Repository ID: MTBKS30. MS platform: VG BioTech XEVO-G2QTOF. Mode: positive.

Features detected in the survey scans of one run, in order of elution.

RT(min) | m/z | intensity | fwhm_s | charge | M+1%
10.93 | 137.134 | 1.6e2 | 4 | - | -
10.93 | 182.982 | 1.6e2 | 5 | - | -
10.93 | 425.152 | 1.4e2 | 4 | - | -
10.93 | 111.118 | 1.3e2 | 8 | - | -
10.93 | 381.238 | 1.3e2 | 6 | - | -
10.94 | 459.310 | 4.7e2 | 8 | - | -
10.94 | 181.123 | 4.2e2 | 4 | - | -
10.94 | 449.096 | 1.8e2 | 8 | - | -
10.94 | 235.183 | 1.7e2 | 6 | - | -
10.94 | 354.407 | 1.7e2 | 7 | - | -
10.94 | 553.424 | 1.2e2 | 7 | - | -
10.94 | 503.336 | 4.7e2 | 10 | 1 | 38
10.94 | 352.321 | 3.3e2 | 6 | - | -
10.94 | 421.354 | 3.2e2 | 9 | - | -
10.94 | 547.363 | 3.1e2 | 4 | 1 | 42
10.94 | 411.212 | 2.8e2 | 4 | - | -
10.94 | 279.093 | 2.2e2 | 10 | - | -
10.94 | 293.213 | 2.2e2 | 1 | - | -
10.94 | 679.448 | 2.0e2 | 5 | - | -
10.94 | 465.369 | 1.8e2 | 7 | - | -
10.94 | 173.134 | 1.8e2 | 6 | - | -
10.94 | 263.241 | 1.4e2 | 6 | - | -
10.94 | 204.139 | 1.3e2 | 13 | - | -
10.94 | 151.109 | 1.2e2 | 8 | - | -
10.94 | 448.101 | 1.2e2 | 6 | - | -
10.94 | 617.424 | 1.2e2 | 5 | - | -
10.95 | 449.112 | 3.8e2 | 4 | - | -
10.95 | 223.990 | 3.0e2 | 5 | - | -
10.95 | 285.279 | 2.6e2 | 5 | - | -
10.95 | 466.399 | 2.3e2 | 8 | - | -
10.95 | 614.486 | 2.1e2 | 3 | - | -
10.95 | 89.505 | 1.7e2 | 6 | - | -
10.95 | 225.163 | 1.6e2 | 6 | - | -
10.95 | 527.441 | 1.5e2 | 5 | - | -
10.95 | 409.172 | 1.2e2 | 6 | - | -
10.95 | 384.341 | 1.2e2 | 3 | - | -
10.96 | 100.075 | 3.0e2 | 3 | - | -
10.96 | 438.381 | 2.5e2 | 4 | - | -
10.96 | 373.252 | 2.4e2 | 5 | - | -
10.96 | 422.391 | 2.1e2 | 4 | - | -
10.96 | 518.370 | 1.7e2 | 6 | - | -
10.96 | 927.250 | 1.5e2 | 10 | - | -
10.97 | 153.131 | 4.9e2 | 9 | - | -
10.97 | 297.243 | 3.9e2 | 11 | - | -
10.97 | 268.081 | 3.7e2 | 5 | - | -
10.97 | 422.382 | 2.8e2 | 4 | - | -
10.97 | 170.094 | 1.9e2 | 11 | - | -
10.97 | 549.189 | 1.5e2 | 6 | - | -
10.97 | 345.239 | 1.4e2 | 6 | - | -
10.97 | 123.117 | 1.4e2 | 16 | - | -
10.97 | 353.209 | 1.2e2 | 12 | - | -
10.98 | 373.260 | 2.3e2 | 5 | - | -
10.98 | 679.432 | 2.0e2 | 13 | - | -
10.98 | 528.249 | 1.6e2 | 2 | - | -
10.98 | 321.222 | 1.6e2 | 5 | - | -
10.98 | 293.209 | 1.6e2 | 6 | - | -
10.98 | 269.245 | 1.5e2 | 6 | - | -
10.98 | 439.378 | 1.4e2 | 6 | - | -
10.98 | 110.522 | 1.2e2 | 5 | - | -
10.98 | 253.214 | 1.2e2 | 4 | - | -
10.99 | 182.985 | 3.3e2 | 8 | - | -
10.99 | 223.984 | 2.5e2 | 8 | - | -
10.99 | 295.225 | 2.1e2 | 10 | - | -
10.99 | 299.245 | 1.1e2 | 3 | - | -
11.00 | 349.181 | 2.7e2 | 7 | - | -
11.00 | 189.959 | 2.4e2 | 7 | - | -
11.00 | 371.260 | 2.3e2 | 8 | - | -
11.00 | 591.397 | 2.3e2 | 8 | - | -
11.00 | 195.123 | 1.2e2 | 13 | - | -
11.01 | 339.355 | 3.9e2 | 5 | - | -
11.01 | 136.019 | 2.9e2 | 10 | - | -
11.01 | 187.124 | 2.9e2 | 10 | - | -
11.01 | 251.182 | 2.2e2 | 5 | - | -
11.01 | 170.098 | 2.0e2 | 15 | - | -
11.01 | 341.208 | 1.4e2 | 5 | - | -
11.01 | 275.201 | 1.2e2 | 5 | - | -
11.02 | 207.162 | 2.0e2 | 5 | - | -
11.02 | 158.155 | 1.4e2 | 15 | - | -
11.02 | 305.249 | 1.2e2 | 11 | - | -
11.05 | 315.251 | 3.5e2 | 8 | - | -
11.05 | 289.139 | 2.1e2 | 11 | - | -
11.05 | 503.341 | 1.6e2 | 7 | - | -
11.07 | 339.339 | 3.8e2 | 7 | - | -
11.07 | 202.181 | 3.7e2 | 12 | - | -
11.07 | 611.328 | 2.9e2 | 6 | - | -
11.07 | 236.139 | 1.5e2 | 6 | - | -
11.07 | 425.163 | 1.3e2 | 8 | - | -
11.07 | 108.902 | 1.2e2 | 8 | - | -
11.07 | 102.073 | 1.2e2 | 11 | - | -
11.08 | 225.168 | 2.8e2 | 7 | - | -
11.08 | 184.986 | 2.7e2 | 9 | - | -
11.08 | 347.182 | 1.7e2 | 9 | - | -
11.08 | 590.397 | 1.2e2 | 10 | - | -
11.09 | 660.231 | 3.0e2 | 3 | - | -
11.09 | 233.080 | 1.3e2 | 8 | - | -
11.11 | 723.471 | 1.3e2 | 12 | - | -
11.15 | 124.082 | 2.2e2 | 11 | - | -
11.15 | 268.086 | 1.9e2 | 3 | - | -
11.15 | 149.025 | 1.8e2 | 8 | - | -
11.18 | 245.119 | 3.1e2 | 8 | - | -
